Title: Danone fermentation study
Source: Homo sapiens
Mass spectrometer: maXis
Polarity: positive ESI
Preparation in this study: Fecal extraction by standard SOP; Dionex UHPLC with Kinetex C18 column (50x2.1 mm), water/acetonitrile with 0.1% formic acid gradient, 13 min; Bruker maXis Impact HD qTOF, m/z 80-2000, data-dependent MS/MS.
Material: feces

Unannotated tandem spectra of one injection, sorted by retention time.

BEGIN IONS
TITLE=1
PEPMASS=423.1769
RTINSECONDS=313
93.0696 8
118.9200 9
138.1021 8
145.0988 8
162.9777 9
163.1473 8
169.1219 8
172.9944 9
179.0037 8
180.9902 10
191.0654 8
197.0856 8
199.0039 9
206.1165 10
210.1357 12
223.1177 8
236.1554 12
237.0429 16
238.1405 9
243.1336 8
291.0124 10
292.2378 9
293.1076 9
326.3814 9
335.0716 8
376.6694 10
421.2406 21
423.1779 100
END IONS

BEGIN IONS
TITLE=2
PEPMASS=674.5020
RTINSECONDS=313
76.9577 13
117.0923 26
125.0981 9
128.0639 10
163.0801 25
163.1499 9
193.1284 10
201.1013 9
211.0540 9
248.0371 10
267.1418 12
309.2125 11
321.8998 13
337.1052 35
345.1194 9
359.1823 11
361.1886 15
363.1243 29
365.1331 100
370.2356 9
412.2390 12
455.1625 9
469.2384 13
657.4722 13
658.4770 12
658.7887 9
672.3998 12
674.4969 51
END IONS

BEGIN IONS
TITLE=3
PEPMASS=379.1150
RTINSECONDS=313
83.0900 4
84.0884 5
107.0862 4
112.9041 6
123.1134 4
139.0310 4
149.0997 9
151.1145 4
164.0776 3
166.0947 5
179.0477 7
179.0685 5
184.0723 3
189.1602 4
190.1130 4
192.1377 3
194.0559 3
213.1715 5
245.2155 4
276.9330 4
296.3706 5
319.1134 5
337.0915 4
359.2880 6
368.1183 7
377.2019 4
377.2272 5
379.1176 100
END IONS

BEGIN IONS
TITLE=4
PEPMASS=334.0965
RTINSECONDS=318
105.0332 11
149.0594 100
150.0632 15
197.0121 3
215.0229 4
334.0971 24
END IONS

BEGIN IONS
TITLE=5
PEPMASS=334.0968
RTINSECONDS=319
105.0336 12
149.0596 100
150.0629 13
197.0113 4
215.0222 4
334.0974 27
END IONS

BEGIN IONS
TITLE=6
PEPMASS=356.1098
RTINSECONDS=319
95.0849 3
105.0332 13
121.0987 2
147.1164 3
149.0594 100
161.1318 3
197.0146 4
215.0204 2
215.1802 4
217.0647 2
229.1932 2
247.1699 3
311.0805 2
339.2654 3
356.1100 20
END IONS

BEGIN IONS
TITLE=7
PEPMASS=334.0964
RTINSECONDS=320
105.0336 13
149.0596 100
150.0627 15
197.0129 2
215.0223 3
334.0964 24
END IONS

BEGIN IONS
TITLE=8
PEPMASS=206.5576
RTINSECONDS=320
77.0367 6
85.0657 3
95.0506 6
97.1003 4
105.0331 100
106.0380 8
124.0886 4
132.9741 3
133.1078 4
148.0905 2
160.9908 10
164.1367 3
165.1051 13
166.0969 3
168.9954 9
178.9826 6
179.0034 23
180.0053 5
182.9729 3
186.0462 2
194.9819 3
195.0533 37
197.0128 24
199.0121 3
200.9195 3
204.0488 6
204.2036 3
END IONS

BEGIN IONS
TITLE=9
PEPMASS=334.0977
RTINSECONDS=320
105.0333 11
149.0596 100
150.0630 16
197.0122 3
215.0218 5
334.0969 25
END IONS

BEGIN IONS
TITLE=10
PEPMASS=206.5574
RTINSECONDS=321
95.0469 8
98.9761 4
105.0329 100
106.0372 18
107.0880 5
111.1188 3
124.0964 6
131.0497 5
146.0516 3
148.0857 3
149.0959 7
150.9810 4
160.9913 7
161.9922 3
164.9837 4
165.1088 16
166.0778 3
179.0030 15
180.0100 4
187.1211 5
189.1314 4
195.0488 31
196.0151 3
196.1171 4
197.0122 49
199.0085 6
203.0555 5
204.0533 21
END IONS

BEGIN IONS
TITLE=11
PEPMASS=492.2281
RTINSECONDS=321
105.0333 12
149.0599 18
150.0641 2
160.9917 3
179.0020 5
197.0122 8
215.0217 6
285.0629 3
334.0974 100
335.1017 10
336.0966 3
371.0833 4
389.0890 3
475.1056 8
END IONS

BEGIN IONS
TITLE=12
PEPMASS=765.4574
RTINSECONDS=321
149.0594 100
150.0632 12
281.2433 2
315.1218 16
316.1227 3
337.1058 3
373.2254 4
397.3101 21
398.3113 3
399.3251 3
413.3106 3
415.3208 16
416.3253 4
451.0445 8
469.0461 6
669.3312 4
END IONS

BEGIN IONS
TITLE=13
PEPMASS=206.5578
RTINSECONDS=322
77.0367 4
81.0319 3
95.0513 4
97.1023 3
99.0413 3
105.0330 100
106.0391 13
108.0567 6
120.0900 3
124.0858 3
126.9852 4
133.1015 3
148.0892 3
150.9858 8
160.9892 9
165.1149 12
166.0990 5
168.9973 5
171.0331 2
179.0027 21
180.0048 4
186.0496 5
191.1323 4
195.0463 12
197.0108 44
201.0074 2
204.0288 5
204.0546 14
END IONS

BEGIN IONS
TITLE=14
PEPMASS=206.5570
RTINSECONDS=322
77.0397 6
83.0580 8
84.0710 8
87.0430 5
95.0830 12
105.0329 100
117.0056 8
124.0851 16
125.0678 6
132.0816 8
148.0896 7
149.0881 8
150.9855 7
165.1120 37
178.0873 6
179.0020 21
180.0054 8
187.1509 6
195.0161 14
195.0531 21
195.1066 6
196.0494 6
196.1245 10
197.0128 49
198.0110 7
199.0181 8
200.9855 6
204.0540 57
END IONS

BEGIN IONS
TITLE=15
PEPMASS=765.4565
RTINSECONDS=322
149.0593 100
150.0638 10
169.0760 3
185.1336 3
199.1102 3
241.1935 3
315.1230 18
316.1285 6
317.1332 4
334.0951 4
337.0999 5
347.0214 4
373.2264 6
387.0572 3
397.3081 15
398.3213 4
415.3275 9
416.2079 3
451.0428 20
452.0448 4
469.0545 25
470.0546 7
524.2567 3
667.3155 3
669.3320 4
670.3195 3
763.3539 5
763.4277 4
END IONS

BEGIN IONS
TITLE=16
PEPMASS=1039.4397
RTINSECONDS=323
91.0556 4
131.0813 6
133.0307 5
143.0898 6
155.0673 4
155.0868 7
160.9899 4
181.0961 5
182.1086 5
191.0900 5
199.1134 4
209.1357 7
228.1330 4
243.1355 7
273.1673 4
281.1989 5
417.2511 8
523.1826 4
664.7826 6
739.3171 4
740.3339 4
851.3450 4
859.3702 9
919.3871 4
921.4008 5
979.4080 12
980.4249 9
1039.4396 100
END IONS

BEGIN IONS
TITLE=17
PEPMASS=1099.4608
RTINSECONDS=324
129.0712 2
135.0823 3
149.1010 2
155.0718 5
169.1031 4
183.1143 3
201.1283 2
203.0892 2
205.1035 2
220.1245 3
279.1667 2
357.2266 2
393.2483 2
477.2655 3
598.2995 2
679.3074 3
680.3273 3
739.3191 3
799.3522 4
800.3593 3
859.3756 5
919.3992 7
920.3791 2
979.4238 7
980.4236 4
1039.4373 13
1040.4471 7
1099.4574 100
END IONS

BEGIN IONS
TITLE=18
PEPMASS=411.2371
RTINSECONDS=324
77.0412 4
84.0825 12
105.0351 3
109.0697 4
116.9324 3
133.0675 3
138.0260 4
149.0598 23
161.0963 3
189.0541 3
190.9911 3
193.0531 3
228.1417 4
256.0663 3
317.2502 3
335.1797 4
359.0179 3
362.2932 3
369.1704 4
373.0670 3
392.2643 3
394.2900 4
403.6743 3
409.1577 3
409.2383 3
409.2961 4
409.3416 13
411.2363 100
END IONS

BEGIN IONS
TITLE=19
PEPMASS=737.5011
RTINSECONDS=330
135.0497 1
180.0796 1
184.0721 1
207.1827 1
215.1005 1
291.2341 1
301.1544 1
315.1109 1
316.1381 1
333.2385 1
337.1077 1
350.2332 2
374.2391 1
421.2478 2
423.2798 1
425.1865 2
451.1798 1
452.3307 1
494.2630 2
495.2317 2
554.5488 1
579.2741 1
734.2722 2
734.3249 5
734.5408 2
735.3278 3
735.4151 2
737.5002 100
END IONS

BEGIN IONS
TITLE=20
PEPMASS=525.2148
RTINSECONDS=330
89.0606 2
93.0635 2
105.0313 4
147.0450 2
149.0597 4
157.0835 9
191.0817 2
199.1104 2
203.1766 2
245.0447 2
261.1032 3
261.1223 3
262.1117 3
265.1803 2
305.0958 7
306.0932 2
311.1280 2
331.1697 2
403.1772 2
409.1276 11
410.1198 3
411.1262 2
471.3474 2
478.1640 2
507.3340 3
522.8234 2
523.3096 2
525.2083 100
END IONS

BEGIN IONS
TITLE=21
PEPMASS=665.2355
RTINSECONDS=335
337.1039 50
338.1075 12
351.1206 100
352.1239 17
353.1273 3
END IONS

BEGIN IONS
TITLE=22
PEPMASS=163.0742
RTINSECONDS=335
105.0326 36
119.0258 3
119.0483 32
163.0748 100
END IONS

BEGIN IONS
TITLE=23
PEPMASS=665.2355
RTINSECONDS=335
335.1255 3
337.1054 71
338.1075 13
339.1093 2
351.1204 100
352.1241 19
353.1267 3
END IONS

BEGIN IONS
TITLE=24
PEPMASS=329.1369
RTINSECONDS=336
105.0344 4
119.0487 48
120.0534 6
149.0599 89
150.0646 10
163.0751 100
164.0785 12
165.0900 2
END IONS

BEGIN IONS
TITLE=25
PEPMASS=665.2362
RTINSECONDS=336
337.1059 87
338.1080 17
339.1097 2
351.1201 100
352.1239 20
353.1270 3
663.4335 3
END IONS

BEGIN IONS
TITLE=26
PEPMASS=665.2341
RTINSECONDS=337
335.1233 2
337.1043 92
338.1084 18
339.1077 2
351.1204 100
352.1231 20
353.1208 5
663.4247 8
END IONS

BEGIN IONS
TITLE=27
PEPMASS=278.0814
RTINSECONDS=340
77.0350 7
81.0704 11
93.0694 11
95.0874 28
105.0342 16
107.0895 11
109.1038 6
113.0620 12
135.1153 12
137.0975 6
139.1088 7
149.0630 12
151.1014 6
163.0024 6
163.0261 11
179.0038 7
196.9923 6
197.0155 14
212.9704 9
215.0236 14
217.9492 8
233.2286 6
233.9582 7
259.0571 7
262.1831 6
264.0861 9
267.0533 14
278.0803 100
END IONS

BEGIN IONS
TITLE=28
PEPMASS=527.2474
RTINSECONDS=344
87.0425 11
89.0602 18
96.0560 10
127.1158 11
145.0990 9
148.1175 10
154.0937 8
176.8149 9
177.1682 12
206.1142 12
207.1238 13
208.1359 15
221.1573 10
223.1732 10
227.1629 10
267.1220 13
322.2286 9
334.0897 9
396.2251 9
467.2327 16
491.3797 11
493.2999 9
508.2591 14
511.3882 33
512.3923 11
524.1782 9
525.3159 15
527.2489 100
END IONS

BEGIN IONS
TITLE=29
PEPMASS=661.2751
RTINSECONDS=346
119.1082 6
168.1057 6
199.1492 6
210.1231 8
227.1201 8
232.0714 8
291.0977 17
311.1931 6
321.1061 7
333.1559 8
335.1886 7
337.1074 30
339.1096 6
345.1798 38
346.3354 8
347.1598 100
348.1633 16
351.1256 6
351.1649 6
365.1375 36
365.2445 8
391.0987 7
410.9211 6
451.0034 7
451.2499 10
585.3375 6
647.2725 7
659.3676 6
END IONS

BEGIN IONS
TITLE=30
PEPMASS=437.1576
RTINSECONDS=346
93.0717 5
95.0849 6
135.0995 5
157.1208 5
173.0964 5
173.1297 7
194.0063 5
204.1817 5
205.1285 6
239.1299 5
241.1133 5
244.0613 5
253.0713 5
256.2257 6
277.1771 5
327.2234 5
346.1871 5
357.2120 6
361.2001 6
381.2949 5
393.1941 5
422.2630 5
423.3267 6
427.2740 5
428.2299 5
435.2967 8
435.3555 5
437.1601 100
END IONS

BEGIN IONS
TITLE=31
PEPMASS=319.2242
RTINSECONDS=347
83.0825 5
89.0241 5
95.0847 4
97.0657 4
105.0678 3
111.0796 5
136.0791 3
138.1017 4
149.1359 5
151.0673 4
163.0792 4
177.0846 3
209.0502 5
215.0726 3
230.0623 3
277.0659 3
279.8464 6
281.2370 4
288.2006 4
293.2460 3
296.6960 3
299.1836 4
301.2025 15
311.2301 3
317.1681 3
317.2075 16
319.2262 100
END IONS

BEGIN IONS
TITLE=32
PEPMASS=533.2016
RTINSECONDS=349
105.0336 18
160.9916 2
163.0749 17
164.0771 2
179.0017 2
197.0131 5
215.0213 4
362.1282 100
363.1304 13
399.1136 3
503.1381 23
504.1389 7
521.1476 4
END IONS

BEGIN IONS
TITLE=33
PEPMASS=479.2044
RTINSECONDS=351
81.0689 4
105.0375 3
133.0868 6
149.0592 13
150.0645 5
165.0911 5
166.0928 4
216.0528 4
233.0801 3
241.1352 3
253.0165 3
261.1252 5
287.1644 4
308.2624 4
308.2942 9
339.2899 42
340.2896 10
344.4076 3
378.1605 3
385.2404 3
443.3343 3
458.2955 3
459.3273 3
462.3044 7
476.3029 3
477.2510 4
477.2991 7
479.2088 100
END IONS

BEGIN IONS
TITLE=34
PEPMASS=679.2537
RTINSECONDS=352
242.2822 3
337.1049 100
338.1096 22
365.1367 71
366.1401 15
END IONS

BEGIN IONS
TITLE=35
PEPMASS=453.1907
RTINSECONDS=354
121.0666 4
133.1006 3
135.1180 4
143.1087 3
145.1207 5
155.0745 4
164.0836 5
215.0295 3
221.0980 4
221.1430 4
223.1417 3
243.2958 5
245.2057 3
273.1708 4
285.9062 3
295.0663 6
303.0614 5
331.1459 7
334.1024 4
383.0697 3
433.3182 3
436.2997 5
437.3489 5
438.2374 3
449.2615 4
451.1741 4
451.4031 3
453.1889 100
END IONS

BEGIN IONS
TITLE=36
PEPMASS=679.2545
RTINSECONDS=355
337.1049 54
337.2047 3
338.1096 9
365.1363 100
366.1409 19
END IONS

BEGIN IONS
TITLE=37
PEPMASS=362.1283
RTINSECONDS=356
105.0332 23
106.0360 2
163.0752 100
164.0788 15
215.0232 2
301.1089 2
362.1275 19
END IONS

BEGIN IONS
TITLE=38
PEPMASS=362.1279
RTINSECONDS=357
105.0334 24
163.0753 100
164.0788 15
215.0227 3
301.1101 3
362.1286 14
END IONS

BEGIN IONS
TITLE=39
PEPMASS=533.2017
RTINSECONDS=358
105.0336 13
149.0603 2
160.9918 2
163.0753 22
164.0781 2
179.0017 3
197.0123 5
215.0241 6
301.1098 5
362.1289 100
363.1318 12
364.1266 3
381.1011 3
399.1125 10
400.1144 2
503.1390 15
504.1420 5
521.1478 5
522.1516 2
END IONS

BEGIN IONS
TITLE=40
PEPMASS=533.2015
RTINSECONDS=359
105.0333 15
149.0590 4
163.0753 25
164.0793 3
179.0019 2
197.0124 4
215.0228 6
301.1103 5
362.1281 100
363.1323 14
364.1260 3
381.1019 3
399.1120 10
503.1387 14
504.1414 5
521.1480 6
END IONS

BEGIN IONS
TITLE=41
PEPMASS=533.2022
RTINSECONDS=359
105.0335 10
149.0599 3
160.9919 2
163.0754 23
164.0792 3
179.0018 2
197.0122 4
215.0230 4
301.1083 5
362.1285 100
363.1319 13
364.1270 2
381.1010 2
399.1104 7
400.1154 3
503.1379 15
504.1408 4
521.1506 5
END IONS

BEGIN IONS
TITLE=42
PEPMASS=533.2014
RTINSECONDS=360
105.0330 10
160.9907 2
163.0760 20
164.0790 2
179.0015 4
197.0118 4
215.0234 6
301.1093 5
319.0490 2
362.1280 100
363.1308 11
381.0999 2
399.1117 10
400.1151 2
503.1382 17
504.1398 6
521.1484 5
END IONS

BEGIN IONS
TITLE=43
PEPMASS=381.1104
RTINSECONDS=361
105.0354 39
119.0678 8
133.0995 8
147.0657 11
161.1309 5
169.1012 6
197.0094 9
201.1661 7
206.1550 6
223.1318 7
233.1926 7
253.0211 7
264.2675 22
297.1273 6
316.0018 6
333.9975 7
335.0165 13
352.2737 6
359.3044 7
363.2974 5
370.6953 8
379.2503 8
379.3188 15
381.1154 100
END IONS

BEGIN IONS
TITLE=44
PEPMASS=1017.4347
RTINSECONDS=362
163.0749 5
271.0160 3
294.9841 3
295.0892 2
365.1387 8
366.1465 2
375.0468 8
497.0831 7
498.0787 3
553.2534 6
554.2560 4
675.2879 100
676.2932 28
677.2957 15
678.3018 5
679.2818 3
679.3489 6
693.3081 5
694.3040 4
859.5226 4
860.0079 3
860.5334 2
1013.6071 25
1014.1141 28
1014.6102 18
1015.1264 13
1015.6204 5
1017.4318 7
END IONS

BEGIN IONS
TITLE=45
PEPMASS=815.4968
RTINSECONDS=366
87.0442 2
89.0596 9
117.0911 2
121.0641 2
131.0708 3
133.0851 12
144.0794 2
147.0801 2
175.0972 2
177.1116 7
199.1244 2
221.1384 6
243.1506 3
247.2044 5
265.1649 2
291.2311 5
407.2037 2
451.2248 1
772.4337 2
772.9319 2
805.0001 3
811.5426 2
812.4854 3
812.9071 2
813.0121 53
813.5129 46
813.9471 2
815.4903 100
END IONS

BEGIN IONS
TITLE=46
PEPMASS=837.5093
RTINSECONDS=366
89.0595 13
117.0894 2
121.0664 2
131.0694 2
133.0851 12
144.0788 2
175.0983 2
177.1124 6
199.1259 1
221.1392 4
243.1540 2
247.2039 5
265.1651 1
291.2326 5
298.1702 1
331.1723 1
335.2517 2
407.2003 2
495.2527 1
794.9545 1
826.5123 2
833.5518 2
834.0530 2
834.4962 4
835.0246 48
835.5250 41
835.9497 2
837.5024 100
END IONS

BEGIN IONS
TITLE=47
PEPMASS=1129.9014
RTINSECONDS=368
135.1168 2
149.1325 4
163.1483 4
169.1223 2
177.1637 3
181.1219 2
191.1799 2
195.1382 5
209.1530 3
223.1692 3
245.2270 2
249.1853 5
263.2007 4
277.2164 2
323.2734 6
341.2843 12
342.2886 3
359.2950 100
360.2985 25
361.3019 4
735.5943 6
736.5999 3
753.6033 30
754.6075 16
755.6105 4
END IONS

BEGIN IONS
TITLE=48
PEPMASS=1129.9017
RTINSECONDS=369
149.1327 4
163.1484 3
177.1631 2
195.1383 4
209.1541 3
223.1699 2
245.2269 2
249.1860 3
263.2020 3
323.2737 4
341.2836 10
342.2877 3
359.2950 100
360.2986 25
361.3015 3
735.5942 10
736.5965 5
753.6039 49
754.6078 25
755.6101 7
END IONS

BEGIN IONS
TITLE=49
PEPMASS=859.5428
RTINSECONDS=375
89.0599 2
133.0842 2
161.1350 1
173.1318 1
177.1129 1
184.1111 1
199.0901 1
247.2110 1
248.2139 1
255.2114 3
271.1558 1
273.2201 4
357.2810 1
415.3195 2
419.2373 1
433.3317 5
434.3356 1
611.2916 1
773.4302 2
774.4227 1
855.4507 1
855.5953 5
856.0358 1
856.5826 2
857.0396 1
857.4821 1
857.5494 1
859.5399 100
END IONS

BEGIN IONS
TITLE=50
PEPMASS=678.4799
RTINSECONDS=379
85.1000 3
87.0451 6
89.0606 6
121.0625 3
133.0866 18
134.0771 3
177.1115 8
184.0750 5
199.1273 3
247.2074 6
291.2313 11
319.2267 4
337.1054 50
338.1089 11
365.1355 100
366.1422 31
379.1174 4
379.1519 25
380.1530 8
381.1493 3
597.3226 3
617.3604 3
661.4662 9
675.4113 4
676.4053 9
676.8923 5
676.9316 5
678.4824 48
END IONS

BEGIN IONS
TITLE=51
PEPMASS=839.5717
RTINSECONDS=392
133.0852 1
835.6181 4
836.6228 2
839.5705 100
END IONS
